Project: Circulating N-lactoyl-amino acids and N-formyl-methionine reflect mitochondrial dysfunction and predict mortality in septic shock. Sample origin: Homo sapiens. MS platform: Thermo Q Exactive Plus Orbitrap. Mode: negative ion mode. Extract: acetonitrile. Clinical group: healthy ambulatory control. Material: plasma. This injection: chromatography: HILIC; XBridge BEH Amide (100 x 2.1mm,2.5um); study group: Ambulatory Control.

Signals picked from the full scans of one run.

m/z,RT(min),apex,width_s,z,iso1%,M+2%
209.082,1.83,1.6e5,18,-,-,-
336.046,1.83,7.4e4,12,-,-,-
263.023,1.83,7.1e4,12,-,-,-
200.093,1.83,6.1e4,24,-,-,-
521.349,1.83,5.8e4,8,-,-,-
243.992,1.83,5.6e4,13,-,-,-
122.036,1.83,5.2e4,10,-,-,-
398.124,1.83,5.2e4,8,-,-,-
461.124,1.83,3.9e4,5,-,-,-
857.517,1.83,3.8e4,7,-,-,-
425.124,1.83,3.1e4,13,-,-,-
394.056,1.85,5.1e5,10,1,13,-
153.019,1.85,1.0e5,20,-,-,-
222.114,1.85,9.9e4,14,-,-,-
219.008,1.85,6.1e4,11,-,-,-
154.051,1.85,5.3e4,13,-,-,-
203.129,1.85,4.4e4,18,-,-,-
179.138,1.85,3.8e4,10,-,-,-
196.098,1.85,3.7e4,12,-,-,-
197.118,1.85,3.2e4,18,-,-,-
134.895,1.87,6.5e5,16,-,-,-
117.030,1.87,3.7e5,11,-,-,-
136.892,1.87,1.9e5,17,-,-,-
274.079,1.87,1.0e5,10,-,-,-
174.056,1.87,9.7e4,18,-,-,-
216.078,1.87,8.9e4,14,-,-,-
172.088,1.87,8.0e4,14,-,-,-
135.895,1.87,7.4e4,16,-,-,-
307.970,1.87,5.8e4,8,-,-,-
213.044,1.87,5.2e4,13,-,-,-
483.297,1.87,4.6e4,24,-,-,-
115.034,1.87,4.1e4,14,-,-,-
329.234,1.87,3.2e4,13,-,-,-
164.986,1.87,3.1e4,8,-,-,-
439.374,1.87,3.0e4,17,-,-,-
101.981,1.87,3.0e4,8,-,-,-
451.307,1.89,1.9e5,22,1,35,-
331.061,1.89,1.8e5,11,-,-,-
164.035,1.89,1.6e5,13,-,-,-
115.036,1.89,1.1e5,5,-,-,-
268.997,1.89,7.4e4,13,-,-,-
393.292,1.89,7.4e4,22,-,-,-
446.087,1.89,6.3e4,6,-,-,-
113.097,1.89,5.6e4,19,-,-,-
133.051,1.89,5.3e4,8,-,-,-
123.056,1.89,5.0e4,63,-,-,-
369.034,1.89,4.2e4,10,-,-,-
193.051,1.89,3.2e4,20,-,-,-
257.176,1.89,3.2e4,24,-,-,-
241.218,1.89,3.0e4,32,-,-,-
175.985,1.89,3.0e4,11,-,-,-
367.037,1.91,1.4e5,10,-,-,-
83.036,1.91,8.7e4,11,-,-,-
114.999,1.91,7.9e4,12,-,-,-
168.981,1.91,6.5e4,12,-,-,-
199.018,1.91,5.6e4,11,-,-,-
213.017,1.91,4.6e4,11,-,-,-
94.995,1.91,4.4e4,12,-,-,-
116.050,1.91,3.6e4,16,-,-,-
220.976,1.91,3.4e4,11,-,-,-
195.078,1.91,3.0e4,7,-,-,-
115.044,1.93,1.2e5,16,-,-,-
434.292,1.93,6.1e4,25,-,-,-
183.066,1.93,6.0e4,18,-,-,-
538.352,1.93,4.5e4,25,-,-,-
464.314,1.93,4.4e4,25,-,-,-
191.035,1.93,3.7e4,13,-,-,-
197.043,1.95,1.3e5,16,-,-,-
584.357,1.95,1.0e5,18,-,-,-
171.056,1.95,8.0e4,32,-,-,-
221.067,1.95,4.4e4,17,-,-,-
136.991,1.95,4.3e4,26,-,-,-
507.333,1.95,4.3e4,13,-,-,-
79.957,1.95,3.4e4,14,-,-,-
197.093,1.95,3.3e4,10,-,-,-
636.388,1.95,3.1e4,7,-,-,-
227.129,1.97,9.5e4,11,-,-,-
122.025,1.97,7.4e4,45,-,-,-
175.025,1.97,4.5e4,11,-,-,-
638.404,1.97,3.8e4,10,-,-,-
627.350,1.97,3.7e4,25,-,-,-
121.041,1.97,3.2e4,10,-,-,-
200.129,1.99,2.0e5,28,1,14,-
179.035,1.99,1.6e5,22,-,-,-
239.093,1.99,8.1e4,16,-,-,-
186.077,1.99,7.5e4,22,-,-,-
160.040,1.99,7.4e4,16,-,-,-
167.071,1.99,6.8e4,19,-,-,-
242.176,1.99,6.8e4,19,-,-,-
132.996,1.99,5.3e4,16,-,-,-
604.326,1.99,4.8e4,19,-,-,-
628.362,1.99,3.8e4,24,-,-,-
96.970,1.99,3.7e4,16,-,-,-
300.200,1.99,3.3e4,23,-,-,-
110.036,1.99,3.1e4,14,-,-,-
610.373,2.01,1.1e5,13,1,34,-
582.341,2.01,7.7e4,16,-,-,-
215.039,2.01,4.8e4,18,-,-,-
634.373,2.01,4.7e4,12,-,-,-
158.082,2.01,4.0e4,10,-,-,-
